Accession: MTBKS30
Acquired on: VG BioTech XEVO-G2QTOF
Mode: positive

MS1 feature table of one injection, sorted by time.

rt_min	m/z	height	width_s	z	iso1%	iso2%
10.98	618.429	7.4e2	1	-	-	-
10.98	422.386	4.3e2	2	-	-	-
10.98	171.150	7.6e2	1	-	-	-
10.98	503.344	5.8e2	2	-	-	-
10.98	153.127	5.0e2	4	-	-	-
10.98	235.136	4.1e2	1	-	-	-
10.98	503.331	6.6e2	3	-	-	-
10.98	371.256	4.6e2	3	-	-	-
10.98	435.292	6.4e2	2	-	-	-
10.98	279.236	6.0e2	1	-	-	-
10.98	149.023	1.0e3	9	-	-	-
10.98	415.281	7.5e2	1	-	-	-
10.98	153.135	4.9e2	1	-	-	-
10.99	268.275	5.5e2	2	-	-	-
10.99	451.285	5.3e2	2	-	-	-
10.99	394.354	3.9e2	2	-	-	-
10.99	333.298	6.2e2	2	-	-	-
10.99	179.068	4.6e2	3	-	-	-
10.99	570.456	5.0e2	1	-	-	-
10.99	635.416	4.6e2	1	-	-	-
10.99	382.248	6.5e2	1	-	-	-
10.99	265.252	4.2e2	3	-	-	-
11.00	225.167	4.0e2	2	-	-	-
11.00	528.249	3.8e2	2	-	-	-
11.00	626.657	6.3e2	1	1	62	-
11.00	438.375	5.1e2	2	-	-	-
11.00	621.265	5.0e2	1	-	-	-
11.00	289.180	4.2e2	5	-	-	-
11.00	315.196	1.1e3	2	-	-	-
11.00	316.202	6.2e2	1	-	-	-
11.00	341.210	3.7e2	1	-	-	-
11.01	711.198	3.8e2	1	-	-	-
11.01	153.133	6.7e2	0	-	-	-
11.01	207.161	3.9e2	2	-	-	-
11.01	731.127	7.6e2	1	-	-	-
11.01	333.301	4.2e2	1	-	-	-
11.01	282.256	3.8e2	1	-	-	-
11.02	778.252	7.3e2	2	-	-	-
11.02	795.258	6.1e2	1	-	-	-
11.02	616.406	9.0e2	2	-	-	-
11.02	102.129	7.2e2	1	-	-	-
11.02	763.234	5.5e2	3	-	-	-
11.02	130.158	4.7e2	2	-	-	-
11.02	153.138	4.0e2	1	-	-	-
11.02	710.189	3.8e2	2	-	-	-
11.02	731.143	8.1e2	1	-	-	-
11.02	693.169	6.5e2	1	-	-	-
11.02	710.207	1.0e3	2	-	-	-
11.03	626.665	5.2e2	3	-	-	-
11.03	279.234	5.3e2	3	-	-	-
11.03	694.192	4.2e2	3	-	-	-
11.03	110.020	3.9e2	1	-	-	-
11.03	299.201	4.7e2	1	-	-	-
11.03	356.347	5.5e2	1	-	-	-
11.03	600.407	4.7e2	2	-	-	-
11.04	381.246	8.8e2	1	-	-	-
11.04	187.126	4.7e2	3	-	-	-
11.04	356.353	5.6e2	3	-	-	-
11.04	391.284	4.6e2	1	-	-	-
11.04	693.178	6.3e2	2	-	-	-
11.04	794.243	1.1e3	1	-	-	-
11.04	315.251	4.8e2	1	-	-	-
11.05	621.273	4.8e2	1	-	-	-
11.05	482.406	4.4e2	2	-	-	-
11.05	251.186	4.0e2	1	-	-	-
11.05	617.418	6.3e2	0	-	-	-
11.05	459.310	3.8e2	3	-	-	-
11.05	104.105	4.2e2	1	-	-	-
11.05	153.139	4.0e2	2	-	-	-
11.05	225.169	3.9e2	3	-	-	-
11.05	616.415	8.8e2	2	-	-	-
11.05	146.980	6.4e2	3	-	-	-
11.06	354.409	5.2e2	1	-	-	-
11.06	315.255	4.3e2	2	-	-	-
11.06	377.330	5.0e2	1	-	-	-
11.06	621.282	4.5e2	1	-	-	-
11.06	609.296	4.2e2	1	-	-	-
11.06	356.348	6.1e2	1	-	-	-
11.06	289.184	4.3e2	1	-	-	-
11.06	128.105	4.1e2	2	-	-	-
11.06	236.143	4.9e2	2	-	-	-
11.07	171.149	9.3e2	12	-	-	-
11.07	616.410	7.5e2	3	-	-	-
11.07	794.258	3.9e2	1	-	-	-
11.07	293.211	4.7e2	1	-	-	-
11.07	207.162	4.6e2	1	-	-	-
11.07	611.326	3.9e2	2	-	-	-
11.07	600.416	5.8e2	3	-	-	-
11.07	235.182	4.2e2	1	-	-	-
11.08	279.232	4.5e2	1	-	-	-
11.08	616.396	4.3e2	1	-	-	-
11.08	590.389	3.9e2	1	-	-	-
11.08	615.397	8.7e2	1	-	-	-
11.08	614.483	4.0e2	1	-	-	-
11.09	381.243	6.5e2	1	-	-	-
11.09	271.282	5.0e2	2	-	-	-
11.09	354.411	6.9e2	3	-	-	-
11.09	297.240	4.5e2	1	-	-	-
11.09	207.161	5.8e2	1	-	-	-
11.09	245.114	4.3e2	3	-	-	-
11.10	615.400	9.3e2	1	-	-	-
11.10	599.419	4.6e2	1	-	-	-
11.10	1240.525	1.1e3	3	-	-	-
11.10	637.260	6.7e2	1	-	-	-
11.10	653.265	8.4e2	2	-	-	-
11.11	149.020	3.8e2	1	-	-	-
11.11	669.258	9.3e2	2	1	43	-
11.11	793.237	8.2e2	1	-	-	-
11.11	1279.493	8.0e2	3	1	84	-
11.11	653.254	6.2e2	1	-	-	-
11.11	654.266	5.4e2	1	-	-	-
11.11	793.254	7.6e2	1	-	-	-
11.11	637.270	5.0e2	1	-	-	-
11.12	254.155	4.1e2	1	-	-	-
11.12	660.232	9.9e2	2	1	35	-
11.12	1279.514	6.5e2	1	1	92	-
11.12	235.135	3.8e2	2	-	-	-
11.13	265.253	1.0e3	2	1	30	-
11.13	793.248	6.1e2	1	-	-	-
11.13	247.242	4.4e2	2	-	-	-
11.13	284.292	7.8e2	2	-	-	-
11.13	153.139	5.5e2	2	-	-	-
11.13	207.163	4.0e2	1	-	-	-
11.14	267.272	4.8e2	2	-	-	-
11.14	225.161	4.1e2	0	-	-	-
11.14	1242.529	1.1e3	1	-	-	-
11.14	615.415	7.7e2	1	-	-	-
11.15	624.284	7.3e2	2	-	-	-
11.15	207.159	6.3e2	10	-	-	-
11.15	284.292	5.1e2	0	-	-	-
11.15	600.413	7.4e2	2	-	-	-
11.15	225.168	4.9e2	1	-	-	-
11.15	281.252	4.1e2	1	-	-	-
11.15	146.980	1.1e3	15	-	-	-
11.15	354.412	6.9e2	1	1	30	-
11.15	267.267	4.2e2	1	-	-	-
11.15	338.332	3.7e2	1	-	-	-
11.16	338.344	6.1e2	1	-	-	-
11.16	624.304	5.3e2	1	-	-	-
11.16	235.180	4.8e2	3	-	-	-
11.16	142.099	3.8e2	1	-	-	-
11.16	624.292	5.8e2	1	-	-	-
11.17	149.024	3.7e2	2	-	-	-
11.17	620.261	6.8e2	1	-	-	-
11.17	615.400	4.7e2	1	1	47	-
11.18	641.259	5.8e2	1	-	-	-
11.18	1213.534	4.0e2	1	-	-	-
11.18	591.257	6.2e2	3	-	-	-
11.18	240.161	4.6e2	2	-	-	-
11.18	235.181	4.7e2	1	-	-	-
11.18	591.265	9.2e2	2	-	-	-
11.18	225.169	6.7e2	1	-	-	-
11.18	625.267	5.2e2	1	-	-	-
11.18	596.285	6.9e2	2	-	-	-
11.19	281.249	4.7e2	0	-	-	-
11.19	657.266	4.6e2	1	-	-	-
11.19	641.270	6.5e2	1	-	-	-
11.19	338.346	4.7e2	1	-	-	-
11.19	1185.562	4.7e2	1	1	78	28
11.19	657.258	4.4e2	1	-	-	-
11.19	251.186	4.0e2	1	-	-	-
11.19	1185.535	5.0e2	1	-	-	-
11.19	638.266	4.3e2	1	-	-	-
11.20	632.239	4.7e2	1	-	-	-
11.20	609.276	3.9e2	1	-	-	-
11.20	235.180	4.5e2	2	-	-	-
11.20	295.225	3.8e2	2	-	-	-
11.20	631.234	1.1e3	3	-	-	-
11.20	623.279	3.8e2	1	-	-	-
11.21	622.289	6.1e2	1	-	-	-
11.22	354.410	5.8e2	6	-	-	-
11.22	622.279	6.6e2	1	-	-	-
11.22	236.143	4.4e2	3	-	-	-
11.22	381.240	4.3e2	1	1	40	-
11.22	391.285	4.3e2	0	-	-	-
11.22	289.144	4.0e2	2	-	-	-
11.22	240.157	3.8e2	1	-	-	-
11.23	451.283	6.0e2	2	-	-	-
11.23	615.403	7.4e2	2	-	-	-
11.23	270.279	6.1e2	2	-	-	-
11.23	622.269	5.2e2	3	-	-	-
11.23	254.153	4.6e2	1	-	-	-
11.23	617.414	4.6e2	2	1	45	-
11.23	130.160	4.7e2	1	-	-	-
11.23	338.340	4.5e2	3	-	-	-
11.23	153.138	8.0e2	12	-	-	-
11.24	592.280	6.8e2	1	-	-	-
11.24	479.279	1.1e3	2	-	-	-
11.24	299.701	5.9e2	2	-	-	-
11.24	124.087	4.9e2	10	-	-	-
11.24	525.233	4.8e2	1	-	-	-
11.24	163.112	3.8e2	3	-	-	-
11.25	473.325	4.4e2	1	-	-	-
11.25	622.280	5.1e2	2	-	-	-
11.25	104.107	9.9e2	8	-	-	-
11.26	240.156	5.5e2	1	-	-	-
11.26	251.186	3.9e2	1	-	-	-
11.26	299.705	4.5e2	1	-	-	-
11.26	661.405	4.5e2	1	-	-	-
11.26	171.149	6.8e2	5	-	-	-
11.27	289.141	4.4e2	3	-	-	-
11.28	235.181	4.2e2	1	-	-	-
11.28	254.152	4.0e2	2	-	-	-
11.28	525.221	4.7e2	1	-	-	-
11.28	621.273	8.0e2	2	-	-	-
11.28	599.402	7.1e2	1	-	-	-
11.29	254.156	4.8e2	2	-	-	-
11.29	299.207	5.0e2	1	-	-	-
11.30	171.146	5.9e2	1	-	-	-
11.30	207.157	4.2e2	1	-	-	-
11.30	381.244	3.8e2	2	-	-	-
11.30	354.405	4.2e2	1	-	-	-
11.31	829.484	3.8e2	3	-	-	-
11.31	339.345	1.1e3	3	-	-	-
11.31	124.086	5.7e2	0	-	-	-
11.31	601.416	3.8e2	2	-	-	-
11.32	479.277	8.7e2	1	-	-	-
11.32	381.239	4.2e2	1	-	-	-
11.32	149.023	4.0e2	2	-	-	-
11.32	594.287	3.9e2	2	-	-	-
11.32	245.117	6.2e2	1	-	-	-
11.32	240.160	4.0e2	1	-	-	-
11.32	615.405	7.2e2	2	-	-	-
11.32	661.412	1.0e3	3	1	54	-
11.32	354.412	6.0e2	2	-	-	-
11.32	124.087	4.4e2	1	-	-	-
11.33	622.276	4.0e2	1	-	-	-
11.33	236.144	5.2e2	2	-	-	-
11.33	207.159	5.1e2	3	-	-	-
11.34	526.233	4.4e2	1	1	28	-
11.34	422.303	1.0e3	3	-	-	-
11.34	422.294	6.8e2	1	-	-	-
11.34	479.283	7.5e2	2	-	-	-
11.34	525.229	7.3e2	1	-	-	-
11.34	299.703	5.4e2	3	-	-	-
11.35	525.222	8.4e2	1	-	-	-
11.35	565.151	4.7e2	3	-	-	-
11.35	299.199	1.0e3	2	-	-	-
11.35	289.147	4.2e2	1	-	-	-
11.35	615.414	4.2e2	1	-	-	-
11.35	599.401	9.6e2	1	-	-	-
11.35	225.170	5.7e2	3	-	-	-
11.36	367.190	5.3e2	3	-	-	-
11.36	158.117	4.2e2	3	-	-	-
11.36	525.227	7.9e2	1	-	-	-
11.36	354.407	5.2e2	2	-	-	-
11.36	384.349	4.4e2	0	-	-	-
11.36	289.142	5.9e2	3	-	-	-
11.37	254.154	5.8e2	4	-	-	-
11.37	235.180	3.8e2	2	-	-	-
11.37	565.149	5.0e2	2	-	-	-
11.37	236.145	3.9e2	1	-	-	-
11.37	130.159	6.7e2	4	-	-	-
11.37	240.158	5.2e2	2	-	-	-
11.37	365.169	4.4e2	1	-	-	-
11.38	128.107	6.2e2	7	-	-	-
11.38	245.115	8.3e2	4	-	-	-
11.38	153.136	5.2e2	1	-	-	-
11.39	599.424	6.0e2	1	-	-	-
11.39	608.225	4.9e2	1	-	-	-
11.39	354.412	6.6e2	1	-	-	-
11.39	600.419	3.8e2	1	-	-	-
11.40	567.418	5.6e2	4	-	-	-
11.40	693.236	5.2e2	4	-	-	-
11.40	671.270	6.7e2	1	-	-	-
11.41	647.242	9.0e2	1	-	-	-
11.41	657.288	6.4e2	1	1	28	-
11.41	599.411	8.2e2	2	-	-	-
11.41	624.291	7.5e2	1	-	-	-
11.41	274.138	1.1e3	3	-	-	-
11.41	608.241	8.1e2	2	-	-	-
11.41	621.272	6.8e2	3	-	-	-
11.41	641.294	4.4e2	3	-	-	-
11.41	1262.582	4.2e2	1	-	-	-
11.41	638.279	1.0e3	1	-	-	-
11.41	694.285	6.2e2	1	1	71	-
11.41	1212.544	4.6e2	1	-	-	-
11.41	567.427	4.1e2	3	1	47	-
11.41	1212.567	7.2e2	3	-	-	-
11.41	671.276	6.7e2	2	1	42	-
11.41	599.404	5.1e2	1	-	-	-
11.41	673.293	4.6e2	2	-	-	-
11.41	354.402	3.9e2	2	-	-	-
11.42	653.281	4.4e2	1	-	-	-
11.42	1261.550	4.2e2	2	-	-	-
11.42	624.301	6.6e2	0	-	-	-
11.42	638.261	5.3e2	2	-	-	-
11.42	611.309	7.9e2	2	-	-	-
11.42	274.639	5.0e2	2	-	-	-
11.42	1217.574	3.9e2	2	-	-	-
11.42	671.259	6.0e2	2	-	-	-
11.42	245.118	5.7e2	2	-	-	-
11.45	124.086	4.7e2	2	-	-	-
11.45	299.202	4.0e2	1	-	-	-
11.45	607.237	4.3e2	1	-	-	-
11.45	621.279	4.2e2	1	-	-	-
11.45	354.409	3.8e2	1	-	-	-
11.46	525.223	5.3e2	1	-	-	-
11.46	254.155	4.8e2	1	-	-	-
11.46	338.344	6.8e2	1	1	28	-
11.46	354.419	3.9e2	1	-	-	-
11.47	525.227	6.1e2	8	-	-	-
11.47	171.149	6.4e2	5	-	-	-
11.47	335.199	4.3e2	1	-	-	-
11.47	289.140	6.8e2	2	-	-	-
11.47	338.340	5.7e2	1	-	-	-
11.48	207.158	4.1e2	2	-	-	-
11.48	284.296	9.6e2	2	-	-	-
11.48	354.413	4.4e2	1	-	-	-
11.49	128.107	6.3e2	6	-	-	-
11.49	338.342	6.5e2	1	-	-	-
11.49	285.296	4.3e2	1	-	-	-
11.49	349.171	4.2e2	1	-	-	-
11.49	431.240	3.8e2	1	-	-	-
11.50	167.034	7.7e2	3	-	-	-
11.50	254.153	4.7e2	1	-	-	-
11.50	289.150	3.8e2	1	-	-	-
11.50	245.115	1.1e3	8	-	-	-
11.51	279.158	9.1e2	2	-	-	-
11.51	431.243	7.3e2	1	-	-	-
11.51	853.575	6.8e2	1	-	-	-
11.51	436.344	4.5e2	1	-	-	-
11.51	284.299	5.5e2	1	-	-	-
11.51	985.639	4.0e2	3	-	-	-
11.52	289.141	7.0e2	3	1	20	16
11.52	942.610	5.0e2	1	1	54	-
11.52	436.340	4.4e2	3	-	-	-
11.52	279.156	6.9e2	1	-	-	-
11.52	765.504	6.2e2	1	-	-	-
11.53	898.594	1.0e3	2	1	39	16
11.53	899.583	5.6e2	3	-	-	-
11.53	153.135	5.0e2	1	-	-	-
11.53	431.238	5.0e2	1	-	-	-
11.53	899.599	4.5e2	1	-	-	-
11.53	941.616	1.0e3	2	-	-	-
11.53	124.087	5.2e2	4	-	-	-
11.54	700.550	4.8e2	1	-	-	-
11.54	279.163	4.9e2	2	-	-	-
11.54	335.196	3.9e2	0	-	-	-
11.54	349.179	5.0e2	1	-	-	-
11.55	941.617	1.0e3	2	-	-	-
11.55	130.159	6.5e2	4	-	-	-
11.55	656.532	5.9e2	1	-	-	-
11.55	409.268	4.1e2	1	-	-	-
11.55	281.295	5.8e2	3	-	-	-
11.56	744.578	6.4e2	2	1	47	-
11.56	941.640	5.7e2	1	-	-	-
11.56	788.604	5.2e2	1	-	-	-
11.56	942.629	5.0e2	1	-	-	-
11.56	723.499	4.7e2	2	-	-	-
11.56	354.408	6.2e2	4	-	-	-
11.56	371.318	4.7e2	0	-	-	-
11.56	409.276	4.1e2	0	-	-	-
11.56	899.591	4.7e2	2	-	-	-
11.56	338.344	4.4e2	0	-	-	-
11.56	468.277	4.1e2	1	-	-	-
11.56	832.625	5.5e2	1	-	-	-
11.57	335.197	4.1e2	1	-	-	-
11.57	367.187	4.0e2	2	-	-	-
11.57	589.412	8.7e2	1	-	-	-
11.57	810.552	8.3e2	1	-	-	-
11.57	723.476	4.5e2	2	-	-	-
11.57	744.604	4.3e2	1	-	-	-
11.57	701.572	4.0e2	1	-	-	-
11.57	657.544	3.8e2	2	-	-	-
11.57	153.138	7.9e2	2	-	-	-
11.57	788.616	5.6e2	2	1	71	-
11.57	182.190	3.8e2	1	-	-	-
11.57	788.454	4.4e2	1	-	-	-
11.58	146.980	8.0e2	7	-	-	-
11.58	679.363	6.8e2	1	-	-	-
11.58	254.156	4.6e2	1	-	-	-
11.58	898.595	8.0e2	0	-	-	-
11.58	855.548	5.5e2	1	-	-	-
11.58	254.153	4.1e2	1	-	-	-
11.58	635.420	3.8e2	1	-	-	-
11.58	832.635	7.8e2	2	-	-	-
11.58	855.564	7.2e2	4	-	-	-
11.58	767.514	6.2e2	3	-	-	-
11.58	788.602	5.9e2	1	-	-	-
11.58	613.498	5.2e2	1	-	-	-
11.58	680.336	4.5e2	1	-	-	-
11.58	612.508	9.8e2	4	-	-	-
11.59	793.559	8.0e2	1	-	-	-
11.59	898.578	7.5e2	1	-	-	-
11.59	501.348	7.5e2	1	-	-	-
11.59	354.412	4.8e2	1	-	-	-
11.59	567.438	3.9e2	1	-	-	-
11.59	744.584	9.6e2	2	1	52	-
11.59	721.383	6.0e2	1	-	-	-
11.59	738.480	4.4e2	1	-	-	-
11.59	821.401	6.8e2	1	-	-	-
11.59	720.395	6.0e2	1	-	-	-
11.59	789.455	4.1e2	1	-	-	-
11.59	569.481	4.0e2	3	-	-	-
11.59	354.400	3.8e2	1	-	-	-
11.59	723.487	5.6e2	4	-	-	-
11.59	335.256	3.8e2	1	-	-	-
11.59	590.407	7.2e2	2	-	-	-
11.59	130.160	5.2e2	1	-	-	-
